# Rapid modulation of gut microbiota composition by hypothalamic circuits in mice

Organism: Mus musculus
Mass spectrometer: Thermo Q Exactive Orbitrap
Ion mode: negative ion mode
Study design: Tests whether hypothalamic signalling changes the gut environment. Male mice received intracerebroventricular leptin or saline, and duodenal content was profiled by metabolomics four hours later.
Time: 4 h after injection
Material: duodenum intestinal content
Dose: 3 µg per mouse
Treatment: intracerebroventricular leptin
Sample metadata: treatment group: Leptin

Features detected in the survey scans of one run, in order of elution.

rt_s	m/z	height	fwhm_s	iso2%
172	160.0365	1.6e5	10	-
172	429.1770	1.4e5	26	-
172	276.0544	1.3e5	13	-
172	254.0492	1.3e5	13	-
172	287.0076	1.2e5	13	-
172	322.1330	5.9e4	13	-
172	110.0261	4.1e4	26	-
172	885.5519	3.1e4	23	-
172	85.0048	3.0e4	20	-
175	336.1487	5.3e5	13	-
175	182.9815	3.9e5	154	-
175	320.1174	3.9e5	16	-
175	345.1242	3.7e5	13	-
175	335.0232	3.5e5	16	-
175	509.2749	3.3e5	13	-
175	401.1819	2.9e5	13	-
175	268.9971	1.5e5	16	-
175	160.8431	1.5e5	29	-
175	196.0211	1.5e5	13	-
175	166.0477	1.4e5	10	-
175	146.0471	1.3e5	16	-
175	208.0457	1.2e5	13	-
175	391.1837	1.0e5	13	-
175	100.9346	9.1e4	52	-
175	351.0178	8.4e4	16	-
175	366.0869	7.8e4	13	-
175	288.0184	7.5e4	16	-
175	325.0865	7.5e4	20	-
175	390.1231	7.4e4	20	-
175	182.9223	6.1e4	92	-
175	173.0474	4.3e4	23	-
175	88.0045	3.9e4	49	-
178	278.1065	5.4e5	16	-
178	159.0310	4.1e5	13	-
178	273.1089	2.2e5	13	-
178	405.2130	2.0e5	13	-
178	90.9817	1.2e5	36	-
181	343.0818	7.0e5	13	-
181	133.9930	2.4e5	16	-
181	267.0750	2.2e5	13	-
181	245.0125	1.7e5	20	-
181	441.1767	1.3e5	13	-
181	147.0311	9.4e4	16	-
181	125.0369	5.9e4	20	-
181	145.0630	3.8e4	13	-
181	164.8371	3.8e4	23	-
181	341.1835	3.6e4	13	-
185	359.0111	4.8e5	13	-
185	193.0362	2.5e5	16	-
185	197.9906	2.0e5	16	-
185	303.0027	1.4e5	13	-
185	325.2388	4.3e4	55	-
185	136.0164	3.5e4	23	-
188	318.9322	3.7e5	13	-
188	624.2534	1.5e5	10	-
188	111.9764	1.5e5	16	-
188	79.9568	1.3e5	23	-
188	309.9582	7.0e4	13	-
188	229.0871	3.2e4	20	-
191	316.7392	5.0e5	13	-
191	318.7373	2.2e5	13	-
194	224.8039	4.4e5	13	-
194	226.8017	3.1e5	16	-
194	182.9986	2.9e5	33	-
194	150.9926	6.8e4	101	-
194	122.0010	5.5e4	151	-
198	261.0072	4.3e5	13	-
198	128.3212	2.8e5	13	-
198	246.9921	2.2e5	13	-
198	323.0596	2.2e5	10	-
198	512.5788	1.7e5	16	-
198	79.9566	1.6e5	10	-
198	511.9673	1.2e5	16	-
198	112.9909	9.7e4	59	-
198	91.9914	8.0e4	33	-
198	271.9029	5.4e4	19	-
201	501.2888	8.1e5	13	-
201	378.1594	7.2e5	13	-
201	528.2623	7.0e5	13	-
201	531.2987	6.7e5	13	-
201	494.2582	6.4e5	13	-
201	364.1799	5.9e5	13	-
201	527.2674	5.3e5	13	-
201	245.9842	4.8e5	13	-
201	194.0465	4.7e5	13	-
201	124.5755	3.1e5	13	-
201	334.1330	2.9e5	13	-
201	218.9656	2.9e5	26	-
201	164.9872	2.6e5	20	-
201	308.1174	2.6e5	19	-
201	556.3328	2.6e5	16	-
201	133.0155	2.5e5	26	-
201	134.8960	2.5e5	13	-
201	296.9817	2.5e5	20	-
201	294.1015	2.4e5	13	-
201	554.3155	2.4e5	10	-
201	529.2841	2.0e5	10	-
201	275.0230	2.0e5	13	-
201	154.9998	1.5e5	16	-
201	404.1754	1.5e5	19	-
201	390.1595	1.5e5	16	-
201	508.3283	1.4e5	13	-
201	183.0052	1.3e5	42	-
201	190.0188	1.2e5	16	-
201	265.1477	1.1e5	20	-
201	122.9771	1.0e5	13	-
201	445.2093	9.9e4	16	-
201	139.0049	9.8e4	20	-
201	72.9932	9.8e4	16	-
201	747.4980	5.2e4	36	-
201	370.1332	4.2e4	36	-
204	247.0031	7.6e5	13	-
204	381.1014	6.8e5	16	-
204	132.8691	6.0e5	20	-
204	235.0493	5.3e5	13	-
204	339.0547	4.4e5	13	-
204	695.4678	4.0e5	26	-
204	698.3718	3.7e5	10	-
204	214.0186	3.6e5	13	-
204	685.3403	3.2e5	13	-
204	238.0215	2.6e5	23	-
204	318.1132	2.1e5	10	-
204	318.1020	2.0e5	13	-
204	155.8754	2.0e5	16	-
204	91.9906	1.8e5	16	-
204	510.2878	1.8e5	13	-
204	406.1546	1.6e5	16	-
204	166.0157	1.6e5	20	-
204	719.4658	8.6e4	20	-
204	311.1689	8.6e4	36	-
204	138.9719	7.8e4	16	-
204	224.0240	7.7e4	10	-
204	349.0032	7.4e4	10	-
204	63.9925	6.6e4	13	-
204	174.0240	6.4e4	23	-
204	243.0092	5.8e4	13	-
207	226.9969	6.5e5	23	-
207	144.0678	3.4e5	20	-
207	467.1921	2.8e5	16	-
207	169.0516	2.7e5	36	-
207	251.0521	2.6e5	20	-
207	196.0081	2.1e5	16	-
207	723.4977	2.1e5	33	-
207	170.0470	1.9e5	13	-
207	189.0542	8.3e4	13	-
207	117.0571	6.6e4	30	-
211	239.0774	3.1e5	13	-
211	183.0340	6.0e4	13	-
211	698.4862	6.0e4	36	-
211	121.0308	5.1e4	40	-
211	276.9886	5.1e4	13	-
211	137.0369	4.2e4	30	-
211	111.0101	2.8e4	26	-
214	147.0504	6.8e5	17	-
214	131.0362	2.7e5	36	-
214	116.0367	2.6e5	17	-
214	182.0235	1.8e5	13	-
214	113.0258	1.4e5	36	-
214	183.0053	1.2e5	53	-
214	263.0381	9.9e4	13	-
214	74.0250	7.1e4	13	-
214	257.0778	6.7e4	17	-
214	387.0461	6.6e4	16	-
214	336.1124	6.6e4	23	-
214	69.0095	4.1e4	36	-
214	164.0477	3.8e4	40	-
217	91.0015	4.9e5	20	-
217	850.3688	3.7e5	16	20
217	247.0629	1.0e5	13	-
217	379.2127	1.0e5	33	-
217	210.0264	6.5e4	13	-
217	648.3439	4.9e4	36	-
217	348.1237	4.5e4	23	-
217	126.9522	2.8e4	17	-
221	134.8664	7.2e5	39	-
221	148.0251	3.5e5	17	-
221	136.8644	3.1e5	46	-
221	330.0240	2.6e5	17	-
221	414.0648	2.6e5	17	-
221	296.0809	1.7e5	17	-
221	236.0052	7.3e4	26	-
221	279.1018	5.6e4	16	-
221	246.9410	5.2e4	17	-
221	329.1468	5.0e4	17	-
221	187.0430	4.5e4	23	-
221	85.0048	3.9e4	46	-
221	190.0550	3.5e4	49	-
224	254.0153	7.5e5	17	-
224	131.0474	6.3e5	13	-
224	671.4660	5.9e5	30	-
224	232.0652	4.8e5	13	-
224	699.4994	4.1e5	43	15
224	150.0363	4.0e5	13	-
224	194.0426	3.8e5	13	-
224	245.9842	2.7e5	20	-
224	365.1319	1.8e5	13	-
224	248.0777	1.7e5	13	-
224	217.0834	1.7e5	17	-
224	192.0345	1.6e5	20	-
224	302.1357	1.5e5	17	-
